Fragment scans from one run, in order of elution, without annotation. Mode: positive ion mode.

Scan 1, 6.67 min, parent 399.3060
strong (>30%): 399.3069
medium (5-30%): 166.0477 175.0192 196.1099 213.9288 217.1107 224.9609 244.0708 260.0326 266.7122 291.8485 317.1872 331.2275 341.1940

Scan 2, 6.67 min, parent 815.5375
strong (>30%): 537.3890
medium (5-30%): 155.8875 219.0035 230.1399 250.9690 261.0414 301.0806 301.1357 321.1947 408.8624 501.1210 538.3901 541.1613 662.6935

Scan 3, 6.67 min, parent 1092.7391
strong (>30%): 240.9552 577.3325 578.3386 579.3322
medium (5-30%): 242.9553 325.2704 409.1434 410.1524 411.1400 412.1408 509.4380 538.3868 542.3751 580.3417

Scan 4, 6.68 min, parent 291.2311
strong (>30%): 179.1066
medium (5-30%): 95.0441 107.0740 107.0925 108.0752 109.0645 135.0820 148.0416 153.0847 174.0490 208.0859 217.1548 232.1371 250.1909

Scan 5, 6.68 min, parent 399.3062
strong (>30%): 399.3058
medium (5-30%): 108.0835 148.1167 159.9745 170.1481 196.1741 250.2980 256.8362 299.2255 300.2282 325.2633 385.3101 396.3825 397.3500

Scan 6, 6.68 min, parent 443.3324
strong (>30%): 443.3317
medium (5-30%): 174.1225 176.0873 189.1599 192.1858 218.8769 289.1957 299.0499 336.1212 340.3417 369.8333 385.1539 385.1870 440.3801

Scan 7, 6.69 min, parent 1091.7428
strong (>30%): 242.9564 409.1481 577.3347 578.3314 579.3309
medium (5-30%): 170.1948 240.9566 241.9739 490.7935 534.3904 537.3860 565.7424 579.4108 580.3356

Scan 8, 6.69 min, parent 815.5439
strong (>30%): 537.3928 538.3927
medium (5-30%): 184.8974 216.9964 273.9607 296.2274 301.1398 303.1598 305.1766 311.2530 387.1760 534.9105 689.3905 765.4298

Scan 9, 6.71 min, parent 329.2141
strong (>30%): 81.0158 118.9267 124.9640 126.9543 136.9482 162.9365 182.9404 202.0040 205.9723 218.9813 245.0158 262.0360 295.1800 312.1736

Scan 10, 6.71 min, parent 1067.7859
strong (>30%): 313.1767 314.1826 537.3842 553.3776 554.3820
medium (5-30%): 143.0164 315.1650 315.3784 400.8928 457.0667 531.4037 551.8956 555.3548 700.3873

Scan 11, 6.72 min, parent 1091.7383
strong (>30%): 577.3337 578.3307 579.3257
medium (5-30%): 222.9474 240.9598 242.9592 257.1361 337.1290 409.1470 411.1410 467.9861 555.1829 577.4337 580.3390

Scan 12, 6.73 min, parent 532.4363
strong (>30%): 50.0455 105.0016 115.0200 117.0265 133.0333 139.8658 143.0131 198.9660 216.9815 386.1665 387.1915 403.1659 437.1780 485.9595

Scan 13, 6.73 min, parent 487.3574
strong (>30%): 487.3589
medium (5-30%): 126.0231 132.9392 144.0680 153.9873 203.8696 273.2627 330.3262 332.1591 381.9886 404.7556 452.2499 485.3186 485.3849

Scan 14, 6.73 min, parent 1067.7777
strong (>30%): 313.1816 314.1822 537.3942 551.4235 553.3766 554.3808 555.3807
medium (5-30%): 240.7365 249.8635 273.1805 315.2264 484.2104 539.3832 559.4493

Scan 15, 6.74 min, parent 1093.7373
strong (>30%): 409.1447 577.3315 579.3284
medium (5-30%): 240.9575 242.9550 359.8729 410.1378 411.1497 412.1402 413.1608 537.3911 578.3281 580.3325 581.3383

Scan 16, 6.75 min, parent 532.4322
strong (>30%): 105.0005 143.0162
medium (5-30%): 112.1162 123.0137 142.9427 143.0498 162.9666 170.0495 216.9788 219.0036 231.1042 234.9993 385.1721 421.1887

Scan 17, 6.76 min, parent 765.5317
strong (>30%): 765.5340
medium (5-30%): 177.1666 185.0165 250.1689 251.1206 329.1987 330.1202 375.1460 403.1917 513.2549 537.4022 538.4056 539.4267 551.2603

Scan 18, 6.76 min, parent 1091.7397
strong (>30%): 409.1464 577.3337 578.3384 579.3293
medium (5-30%): 165.9965 240.9549 358.0969 411.1425 413.9411 475.1872 537.3916 578.0512 579.1140 580.3200

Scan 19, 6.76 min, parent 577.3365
strong (>30%): 240.9612 255.2090 409.1524
medium (5-30%): 117.1515 140.9106 155.0289 216.9848 220.9993 242.9637 243.1670 278.2968 311.2567 327.1867 574.4058

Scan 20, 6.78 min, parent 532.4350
strong (>30%): 89.0038 104.9997 115.0179 117.1020 133.0295 143.0139 144.9606 145.0101 159.0106 161.0249 206.0840 216.9860 234.9962 253.0072

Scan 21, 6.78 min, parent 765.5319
strong (>30%): 537.3880 765.5223
medium (5-30%): 148.0950 215.2673 242.9561 249.1472 406.1227 437.2701 528.1014 537.4595 538.3829 603.1295 717.0786 758.6285

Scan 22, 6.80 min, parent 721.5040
strong (>30%): 721.5062
medium (5-30%): 107.0865 109.0750 218.0828 330.1385 520.2274 525.2926 617.7641 685.4436
weak (<5%): 290.7856 359.2091 463.7680 521.8948 535.3760

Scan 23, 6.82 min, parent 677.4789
strong (>30%): 677.4773
weak (<5%): 133.0999 147.0842 201.0011 216.9877 224.9879 267.9653 400.7934 527.3513 537.3833 538.4042 554.5596 636.4540 675.0892

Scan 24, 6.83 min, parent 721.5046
strong (>30%): 721.5027
medium (5-30%): 193.9392 242.1004 333.1176 361.0104 368.3383 388.2146 395.1512 526.0677 538.3981 595.8486 667.4520 685.4768 712.7941

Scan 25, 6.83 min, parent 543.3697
strong (>30%): 93.0694 159.9401 162.9361 216.9740 218.9923 234.9629 236.9532 247.0308 259.0323 291.0706 330.1098 385.1656 522.7496 540.3943

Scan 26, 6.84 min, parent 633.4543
strong (>30%): 633.4517
medium (5-30%): 630.9525
weak (<5%): 166.9466 216.9943 234.9567 236.9838 249.0117 289.0976 328.1125 416.1549 438.2497 474.9788 487.3295 617.4024

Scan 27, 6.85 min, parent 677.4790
strong (>30%): 677.4818
medium (5-30%): 148.9390 173.9518 233.9997 272.2569 420.2659 537.3939 538.3986 539.4866 572.1801 576.5446 631.5676 640.1498 660.1036

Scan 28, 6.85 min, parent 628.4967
strong (>30%): 120.0581 126.1348 130.8591 133.0867 162.9258 187.9355 201.0095 219.1567 220.9607 244.9548 292.0594 350.1937 467.1642 563.2598

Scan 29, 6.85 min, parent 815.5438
strong (>30%): 537.3910
medium (5-30%): 221.0051 300.2800 301.1359 301.2050 302.1245 303.0281 306.1997 369.2059 394.3365 468.4987 538.4034 539.3839 579.3150

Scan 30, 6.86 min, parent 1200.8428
strong (>30%): 537.3888 538.3948
medium (5-30%): 200.9503 262.9067 312.9161 325.9565 352.8869 385.7322 431.0696 539.4011 612.8116 685.4252 686.4388 686.5036

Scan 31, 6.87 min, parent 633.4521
strong (>30%): 633.4511
weak (<5%): 131.9314 144.9557 162.9361 164.9519 182.9970 203.0266 245.0265 250.9660 271.1612 292.1310 351.7077 376.7012 631.1226

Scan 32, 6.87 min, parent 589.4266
strong (>30%): 589.4254
medium (5-30%): 393.2014 489.2912 587.9171
weak (<5%): 109.0562 133.0860 135.0959 217.1959 299.2704 384.9118 394.1960 395.2224 447.7662 555.8775

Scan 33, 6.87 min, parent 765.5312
strong (>30%): 537.3926 765.5252
medium (5-30%): 165.9401 233.1542 240.9591 251.1805 287.1921 403.1597 521.0990 527.4016 534.3077 538.3956 539.4137 661.4648

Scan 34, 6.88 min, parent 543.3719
strong (>30%): 77.0892 95.8901 164.9314 166.1273 218.9973 220.9838 227.1095 252.9621 264.0569 277.2220 284.1913 359.1334 401.1640 540.3911

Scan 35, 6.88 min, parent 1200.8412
strong (>30%): 537.3892 538.3960
medium (5-30%): 220.1863 352.8807 489.2736 490.6967 537.1363 537.1918 539.3907 540.3838 554.3722 685.4389 686.4232 687.4359

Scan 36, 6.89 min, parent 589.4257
strong (>30%): 589.4257
medium (5-30%): 393.2154
weak (<5%): 108.0835 118.1228 141.0547 172.0669 195.0661 214.1122 229.0814 487.5931 494.3362 521.8578 586.2628 587.4151

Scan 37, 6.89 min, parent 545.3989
strong (>30%): 545.3983
medium (5-30%): 107.9676 134.9432 145.9422 162.0100 162.9563 182.9440 218.9950 230.9939 233.0088 235.9585 258.8561 331.1191 403.1423

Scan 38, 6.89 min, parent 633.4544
strong (>30%): 633.4542
medium (5-30%): 91.0528 133.0953 135.1121 156.0740 187.9137 205.9337 216.9964 231.9430 310.0603 329.0988 408.2032 445.2006 479.8538

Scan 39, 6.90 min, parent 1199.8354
strong (>30%): 537.3935
medium (5-30%): 329.9320 446.6548 448.8491 521.0670 538.3907 539.3834 540.4128 543.3676 682.2651 686.2741 686.4243 689.2545 1197.7639

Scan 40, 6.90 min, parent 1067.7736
strong (>30%): 89.0038 135.0033 189.0394 324.9220 537.3837 553.3785 554.3635 554.4168 555.3589 561.3530
medium (5-30%): 371.2164 463.8104 509.2270 537.1499

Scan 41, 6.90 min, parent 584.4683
strong (>30%): 109.1040 133.0852 179.1297 182.9916 216.1173 257.1553 311.2798 311.3232 368.2962 368.3485 369.1906 369.3569 469.3047 472.2369

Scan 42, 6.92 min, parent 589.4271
strong (>30%): 589.4244
medium (5-30%): 112.0045 121.0985 172.1270 182.9890 270.8762 301.2224 350.1715 366.8120 393.2268 399.4000 413.6861 430.1405 570.3868

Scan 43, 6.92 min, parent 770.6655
strong (>30%): 143.0157 256.2622
medium (5-30%): 77.9883 115.0199 115.1031 144.0186 145.0073 161.0238 172.1766 257.2673 329.2148 330.2270 381.0946 537.3712

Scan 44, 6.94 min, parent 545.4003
strong (>30%): 545.4000
medium (5-30%): 124.9240 181.0234 182.9970 202.9655 222.9951 234.9589 235.0117 277.0548 295.1460 329.1079 484.0531 491.4730 493.2749

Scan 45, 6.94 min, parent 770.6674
strong (>30%): 143.0134 256.2623
medium (5-30%): 92.0183 115.0188 144.0155 161.0291 256.9384 257.1650 329.2098 385.1696 455.2179 527.0909 537.3926 755.9444

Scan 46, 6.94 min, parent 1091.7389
strong (>30%): 240.9558 577.3318 578.3390 579.3358
medium (5-30%): 241.9687 242.9560 285.1383 339.2852 409.1442 410.1518 411.1447 412.1448 580.3359 580.4123

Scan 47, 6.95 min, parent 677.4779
strong (>30%): 677.4721
medium (5-30%): 329.0110 331.0973 331.1299 343.0607 370.2125 451.7974 537.3301 537.3951 538.3815 539.3944 578.8937 615.4014 674.4586

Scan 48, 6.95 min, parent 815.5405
strong (>30%): 537.3940 538.3948
medium (5-30%): 176.1349 238.8935 254.2052 300.1525 320.1150 337.2498 372.2296 453.2708 511.3582 537.9485 539.4190 543.8644

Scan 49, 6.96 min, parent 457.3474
strong (>30%): 457.3463
medium (5-30%): 202.1059 216.0826 226.0698 240.1841 249.1593 264.1409 278.1771 281.9610 300.2799 398.2988 411.3776 422.4967 437.8734

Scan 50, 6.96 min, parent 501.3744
strong (>30%): 501.3752
medium (5-30%): 106.0754 107.0843 141.9686 148.1119 157.9669 206.0324 207.0535 285.1550 331.1986 346.3897 362.2518 405.2163 407.3466

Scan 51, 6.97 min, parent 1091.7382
strong (>30%): 409.1430 577.3314 579.3314
medium (5-30%): 193.0725 240.9591 242.9568 408.9879 410.1462 411.1448 412.1458 537.3985 578.3369 580.3394 581.3215

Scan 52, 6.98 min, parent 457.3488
strong (>30%): 457.3490
medium (5-30%): 96.0890 124.1177 157.0976 165.1615 170.0936 175.0851 233.0234 249.2881 259.1315 340.2682 403.6992 410.6956 454.2627

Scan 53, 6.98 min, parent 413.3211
strong (>30%): 413.3190
medium (5-30%): 107.0864 146.9249 149.1164 180.1701 223.7446 231.0467 245.1791 247.2372 268.9958 271.8072 284.1342 341.1499 374.2597

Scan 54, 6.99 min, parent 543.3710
strong (>30%): 162.9320 181.0582 181.9511 183.2313 204.9634 233.0204 252.9658 260.2317 267.1220 297.2491 333.1143 403.1396 525.5335 540.3923

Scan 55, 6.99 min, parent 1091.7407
strong (>30%): 409.1420 577.3297 578.3383 579.3302
medium (5-30%): 240.9594 241.9631 242.9606 410.1444 411.1461 412.1538 418.5091 535.9005 537.3836 580.3323

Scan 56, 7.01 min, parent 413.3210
strong (>30%): 413.3211
medium (5-30%): 107.0884 109.0956 149.0241 150.0658 163.1510 230.1973 234.9842 245.0109 245.2165 309.9937 339.1054 345.8643 411.3897

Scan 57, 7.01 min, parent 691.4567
strong (>30%): 691.4554
medium (5-30%): 175.1140 203.0719 205.0052 206.8732 232.8898 260.9546 386.8784 413.2650 497.2079 528.9658 538.4000 552.2653 679.9381

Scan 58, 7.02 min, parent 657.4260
strong (>30%): 107.0864 134.9397 202.9358 206.1181 219.9412 220.1978 259.1626 260.1739 260.1972 267.1252 323.1832 329.1661 406.1705 655.5945

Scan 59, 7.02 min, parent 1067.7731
strong (>30%): 553.2521
medium (5-30%): 105.0040 329.1933 479.3003 508.7466 537.3948 538.4027 553.3647 554.2592 554.4131 555.2687
weak (<5%): 130.9570 437.7610 539.4099

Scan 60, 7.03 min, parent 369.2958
strong (>30%): 265.0313 369.2977
medium (5-30%): 107.0843 121.0656 161.1018 225.1491 268.2064 271.1612 284.2987 297.1050 300.2041 314.1815 352.2752 353.2659

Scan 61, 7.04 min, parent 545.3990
strong (>30%): 545.3998
medium (5-30%): 138.9329 160.9250 162.9333 164.9544 165.1590 172.0173 182.9432 211.1491 224.9949 239.0104 331.1244 401.1520 421.1437

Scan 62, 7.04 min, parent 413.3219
strong (>30%): 102.1399 105.0733 110.9265 162.1291 167.0624 186.9872 200.0597 204.9055 215.1591 229.1989 301.1394 410.2885 411.2607 413.3264

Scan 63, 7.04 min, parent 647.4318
strong (>30%): 537.3900 647.4351
medium (5-30%): 126.9521 130.0634 134.0753 180.0526 245.0172 367.0903 392.3077 538.3906 601.4312 638.5646 639.8881 645.3473

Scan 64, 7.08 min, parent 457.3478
strong (>30%): 98.1091 121.1006 131.0823 135.0820 139.0972 144.9725 146.8984 149.0921 149.1431 169.0750 189.1599 219.2127 304.7665 455.3791

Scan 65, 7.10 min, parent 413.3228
strong (>30%): 413.3179
medium (5-30%): 135.1121 138.1341 145.0492 153.1316 177.1613 196.0682 273.1116 281.1496 369.2443 371.2434 397.3819 401.3914 406.1867

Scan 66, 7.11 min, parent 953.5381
strong (>30%): 107.0488 163.1152 205.1221 267.1222 415.1687 537.3976 563.2221 619.2951
medium (5-30%): 149.0628 206.0953 564.2290 675.3512 731.4213 732.4106

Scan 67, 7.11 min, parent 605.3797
strong (>30%): 105.0652 198.9605 280.0760 284.2719 286.1845 537.3897 538.3934 603.4111 605.3813
medium (5-30%): 163.1496 429.2288 491.3275 496.2589 539.3694

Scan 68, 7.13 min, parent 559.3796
strong (>30%): 109.1019 120.0930 208.1806 251.0984 263.1649 299.1360 302.2041 335.0748 348.6981 394.1469 505.3942 515.2950 557.5095 559.3775

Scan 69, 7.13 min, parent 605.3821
strong (>30%): 403.3355 537.3925 538.3863 571.4234 603.4067
medium (5-30%): 114.9964 181.0020 290.1002 387.9597 403.1637 439.1947 539.3950 545.3505 551.3489

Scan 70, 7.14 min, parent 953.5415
strong (>30%): 163.1104 537.3918 538.3901 563.2208 564.2180 619.2874 620.3025 675.3476 731.4007
medium (5-30%): 161.0296 164.1091 329.2083 621.2882 767.3253

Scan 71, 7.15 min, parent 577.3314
strong (>30%): 110.1000 121.0985 216.9613 222.9478 240.9599 241.9685 242.9583 293.0980 302.6681 325.1594 411.1419 574.2723 575.3915 577.3268

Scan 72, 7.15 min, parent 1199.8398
strong (>30%): 537.3927 538.3953
medium (5-30%): 219.0036 539.3933 620.2844 685.3849 685.4348 686.4384 687.4449 689.2611 843.5495 1197.7748
weak (<5%): 453.1480 1175.1337

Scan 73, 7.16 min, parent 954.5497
strong (>30%): 163.1126 537.3933 563.2276 565.2457 675.3552 731.3784
medium (5-30%): 98.9408 438.4027 538.3940 564.2283 619.2866 676.3538 686.3892 731.4149

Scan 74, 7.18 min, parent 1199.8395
strong (>30%): 537.3925 538.3978
medium (5-30%): 539.3995 540.3856 685.4327 686.4366
weak (<5%): 259.1607 334.8820 344.9843 424.3565 687.4395 688.3621 788.4758 1151.3213

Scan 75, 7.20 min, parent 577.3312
strong (>30%): 108.9169 168.9319 170.9388 186.9552 240.9571 241.9635 242.9592 243.9559 409.1470 410.1554 411.1505 429.2698 437.2323 575.3266

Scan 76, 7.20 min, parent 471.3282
strong (>30%): 471.3270
medium (5-30%): 107.0823 109.1019 111.1173 130.9434 133.1012 135.1283 139.0925 145.0995 190.1604 285.0811 316.0964 354.7600 469.3258

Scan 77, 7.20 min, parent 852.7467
strong (>30%): 143.0176 149.1358 161.0294 329.2160 537.4041
medium (5-30%): 107.0514 208.2122 269.9760 310.2040 538.3750 580.3646 675.9698 755.4901 807.9952

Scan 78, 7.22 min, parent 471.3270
strong (>30%): 135.1167 143.0879 256.2051 281.1896 309.2233 455.4302 455.4727 471.3259
medium (5-30%): 121.0985 148.1143 220.9726 242.0850 426.2032 469.4212

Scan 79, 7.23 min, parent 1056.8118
strong (>30%): 537.3927 538.3962 539.3933
medium (5-30%): 540.3963
weak (<5%): 541.3972

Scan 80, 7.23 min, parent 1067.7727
strong (>30%): 111.1173 143.0169 537.3857 551.4090 553.2492 553.3613 554.3679
medium (5-30%): 128.1547 345.2021 348.9249 404.3115 502.9765 554.2610 677.0298

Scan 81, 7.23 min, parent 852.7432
strong (>30%): 143.0163 329.2159 808.0064
medium (5-30%): 115.0189 144.0203 162.0292 226.9446 328.9712 337.0985 344.2450 454.3095 537.3880 755.5115 797.5663

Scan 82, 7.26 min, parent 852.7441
strong (>30%): 143.0150
medium (5-30%): 51.8956 142.8547 144.0148 161.0230 243.9402 305.1976 329.2156 342.2686 348.2412 363.2733 543.8737 755.4978 808.0147

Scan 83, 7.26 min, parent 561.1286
strong (>30%): 68.8994 95.0927 118.0732 121.0876 188.0721 261.2603 277.1690 277.3016 297.2184 309.1359 430.7683 492.9479 559.1334 561.1294

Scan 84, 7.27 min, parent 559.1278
strong (>30%): 187.0933 191.1828 207.0278 223.1555 227.0525 243.8999 256.9989 275.1480 283.0504 358.0629 513.3721 540.5319 557.4740 559.1339

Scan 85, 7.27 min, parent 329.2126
strong (>30%): 90.9123 132.9300 145.9300 162.9350 164.9291 164.9569 186.9872 189.9765 192.9785 196.9158 206.9762 208.9751 238.9765 245.0078

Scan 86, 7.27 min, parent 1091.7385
strong (>30%): 577.3326 578.3358 579.3280
medium (5-30%): 143.0140 240.9583 242.9560 409.1455 410.1532 411.1443 579.2279 580.3413
weak (<5%): 241.9585 581.3250 877.9059

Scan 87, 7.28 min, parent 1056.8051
strong (>30%): 537.3923 538.3964 539.3955
medium (5-30%): 540.3947
weak (<5%): 541.3939

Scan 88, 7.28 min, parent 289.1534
strong (>30%): 113.0580 167.8660 184.1025 185.1112 187.8318 201.1619 203.1201 230.1564 231.1572 232.1674 259.1961 272.2037 273.1988 274.2046

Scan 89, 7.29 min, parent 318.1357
strong (>30%): 114.0108 116.0063 133.0999 141.0216 143.0168 161.0966
medium (5-30%): 107.0498 108.0809 111.0187 142.0284 146.0728 161.0437 162.9697 178.1260

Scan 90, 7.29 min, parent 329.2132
strong (>30%): 134.9417 146.9057 162.9346 164.9292 167.0366 174.9350 180.9221 180.9500 182.9377 216.9877 218.9671 238.9642 245.0164 247.0151

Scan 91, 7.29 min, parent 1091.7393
strong (>30%): 577.3298 578.3378 579.3262
medium (5-30%): 226.9416 240.9582 242.9574 351.9839 409.1432 410.1510 411.1414 412.1491 537.3885 538.3936 580.3361

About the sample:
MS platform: maXis
Extract: methanol
Run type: standard
Dose: 10 µM
Title: NIH Pharmacologically Active Library
